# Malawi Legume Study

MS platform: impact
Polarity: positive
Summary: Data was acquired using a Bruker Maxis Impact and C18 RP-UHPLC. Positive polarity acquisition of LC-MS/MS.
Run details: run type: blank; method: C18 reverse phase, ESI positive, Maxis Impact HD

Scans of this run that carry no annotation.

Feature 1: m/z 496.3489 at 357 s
104.106 | 34.7
155.011 | 8.7
184.073 | 100.0
185.070 | 4.5
311.261 | 5.2
313.268 | 3.9
322.348 | 13.9
323.362 | 5.1
478.329 | 9.2
494.361 | 23.9

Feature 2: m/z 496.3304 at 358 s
104.106 | 23.8
110.110 | 6.7
125.000 | 10.5
155.007 | 7.8
184.074 | 100.0
185.077 | 4.9
313.271 | 5.8
322.348 | 20.9
476.354 | 5.7
494.360 | 39.6

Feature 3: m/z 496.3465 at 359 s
104.106 | 56.6
125.000 | 12.9
155.011 | 6.1
184.073 | 100.0
185.077 | 13.6
258.113 | 6.5
322.346 | 15.4
323.346 | 8.9
494.357 | 33.3
496.341 | 69.2

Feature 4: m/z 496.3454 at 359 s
104.108 | 24.9
142.028 | 3.2
155.015 | 6.0
184.074 | 56.6
313.282 | 5.6
322.345 | 4.6
323.344 | 3.7
353.308 | 3.2
494.360 | 27.3
496.340 | 100.0

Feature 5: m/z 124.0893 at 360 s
80.048 | 3.2
83.060 | 3.0
84.960 | 3.5
102.970 | 5.2
119.028 | 3.7
124.086 | 100.0

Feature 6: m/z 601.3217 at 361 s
155.009 | 8.5
261.043 | 4.9
339.290 | 7.5
341.307 | 100.0
342.303 | 12.2
343.308 | 9.8
565.324 | 10.5
566.312 | 9.9
583.328 | 17.5
584.326 | 8.1

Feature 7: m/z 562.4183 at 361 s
90.976 | 6.5
104.109 | 42.2
177.056 | 6.1
184.071 | 11.9
248.017 | 5.6
274.101 | 6.3
437.202 | 10.1
545.174 | 5.8
559.359 | 9.2
562.423 | 100.0

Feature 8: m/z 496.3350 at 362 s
104.105 | 26.6
125.001 | 17.4
155.012 | 9.4
184.073 | 79.8
185.069 | 6.7
313.274 | 6.0
322.351 | 14.8
478.326 | 6.0
494.361 | 24.8
496.339 | 100.0

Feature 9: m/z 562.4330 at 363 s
86.099 | 22.0
104.105 | 100.0
105.110 | 22.0
134.047 | 14.4
184.076 | 37.9
186.057 | 14.4
239.238 | 16.4
337.205 | 21.0
474.070 | 18.5
525.111 | 14.9

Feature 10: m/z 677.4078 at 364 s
184.072 | 20.7
231.058 | 10.0
288.078 | 9.8
310.059 | 12.2
364.118 | 8.0
536.509 | 11.3
538.516 | 34.4
539.530 | 10.9
674.440 | 10.2
677.411 | 100.0

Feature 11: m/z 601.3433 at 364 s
98.984 | 4.4
155.012 | 13.7
317.063 | 6.5
339.287 | 12.4
341.306 | 100.0
342.306 | 23.7
421.272 | 5.9
565.313 | 11.8
566.320 | 4.6
583.319 | 11.5

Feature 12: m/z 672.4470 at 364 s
203.130 | 23.9
220.037 | 100.0
268.057 | 32.2
287.069 | 14.2
304.079 | 59.9
305.068 | 14.5
369.344 | 15.0
515.331 | 17.4
654.416 | 15.6
669.324 | 91.5

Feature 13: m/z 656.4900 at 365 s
136.076 | 43.3
142.028 | 19.7
188.091 | 20.7
234.052 | 100.0
252.066 | 39.1
254.066 | 18.7
270.073 | 17.6
288.086 | 51.0
369.355 | 25.7
621.394 | 15.0

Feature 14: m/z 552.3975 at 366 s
82.941 | 10.0
104.062 | 8.9
104.103 | 10.7
108.090 | 7.2
120.044 | 7.9
184.074 | 77.6
375.265 | 7.7
502.267 | 9.1
550.386 | 7.0
552.400 | 100.0

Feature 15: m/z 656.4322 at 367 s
136.075 | 20.3
234.053 | 100.0
235.059 | 19.2
252.066 | 64.3
288.087 | 64.6
369.351 | 36.0
602.393 | 23.7
603.403 | 19.5
621.391 | 16.0
653.386 | 17.6

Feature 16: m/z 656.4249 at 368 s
136.075 | 43.1
161.133 | 13.5
234.052 | 100.0
235.054 | 21.8
252.063 | 30.0
288.084 | 53.0
317.064 | 12.9
369.359 | 12.9
620.420 | 13.7
656.427 | 45.7

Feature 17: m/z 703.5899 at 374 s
104.102 | 4.6
124.998 | 4.9
140.067 | 5.1
184.075 | 100.0
518.254 | 4.6
644.010 | 21.8
645.022 | 4.8
674.410 | 4.8
689.372 | 4.4
701.399 | 5.4

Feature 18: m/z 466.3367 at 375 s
140.066 | 36.0
292.301 | 36.0
293.302 | 31.6
294.313 | 75.7
295.317 | 47.8
310.310 | 50.0
312.327 | 73.5
337.212 | 45.6
464.257 | 39.0
464.315 | 100.0

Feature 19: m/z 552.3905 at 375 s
104.102 | 4.5
105.110 | 7.3
124.998 | 9.1
184.074 | 100.0
315.974 | 4.9
340.217 | 4.2
437.198 | 5.7
496.186 | 4.2
534.403 | 7.5
550.400 | 7.7

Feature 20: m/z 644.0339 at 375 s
122.061 | 52.4
188.095 | 72.6
220.041 | 51.6
317.058 | 38.7
341.308 | 87.9
465.239 | 100.0
608.368 | 48.4
626.354 | 38.7
641.414 | 35.5
641.519 | 36.3

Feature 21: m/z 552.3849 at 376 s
86.095 | 13.9
104.105 | 31.8
125.001 | 7.5
136.937 | 8.0
184.038 | 6.3
184.072 | 100.0
185.080 | 6.7
215.027 | 6.5
282.281 | 11.6
369.339 | 8.4

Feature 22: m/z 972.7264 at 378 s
252.267 | 9.9
264.270 | 100.0
265.271 | 32.4
282.281 | 19.7
612.616 | 10.6
630.622 | 46.7
631.620 | 16.1
648.638 | 16.6
649.633 | 12.3
954.722 | 28.5

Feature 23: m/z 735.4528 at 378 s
184.069 | 8.9
333.219 | 7.6
546.366 | 6.6
592.546 | 9.3
593.527 | 10.5
679.992 | 7.2
689.429 | 8.2
732.549 | 17.1
733.561 | 7.6
735.447 | 100.0

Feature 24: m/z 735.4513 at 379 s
140.067 | 9.5
184.072 | 41.1
591.493 | 10.3
591.534 | 23.0
592.537 | 12.1
593.520 | 10.9
713.652 | 10.1
732.500 | 10.3
732.548 | 9.5
735.453 | 100.0

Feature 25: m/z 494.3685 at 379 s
104.105 | 14.3
184.076 | 57.7
322.348 | 100.0
323.349 | 15.8
340.355 | 16.1
341.303 | 22.6
353.306 | 88.9
354.311 | 19.4
420.332 | 26.5
476.349 | 18.3

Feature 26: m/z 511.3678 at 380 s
104.102 | 5.3
135.118 | 4.1
142.026 | 100.0
147.116 | 9.3
148.119 | 5.5
243.211 | 6.2
341.303 | 25.0
342.306 | 5.2
369.351 | 44.0
370.356 | 7.4

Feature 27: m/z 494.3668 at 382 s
155.010 | 25.0
184.074 | 10.8
322.346 | 30.2
323.352 | 17.3
340.361 | 10.4
353.307 | 42.0
354.305 | 9.1
476.346 | 9.5
492.355 | 5.7
494.364 | 100.0

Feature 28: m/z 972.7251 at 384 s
252.270 | 10.3
264.270 | 100.0
265.267 | 15.8
282.280 | 25.4
283.289 | 6.9
630.618 | 29.7
631.626 | 12.1
648.627 | 12.2
955.716 | 13.9
969.674 | 19.5

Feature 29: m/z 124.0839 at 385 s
83.057 | 2.4
95.084 | 5.2
97.075 | 2.8
124.087 | 100.0

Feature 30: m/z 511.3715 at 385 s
142.026 | 100.0
143.027 | 4.9
147.117 | 8.4
149.130 | 4.7
161.131 | 13.4
175.150 | 7.5
217.194 | 3.8
341.306 | 25.8
369.353 | 36.4
370.353 | 9.1
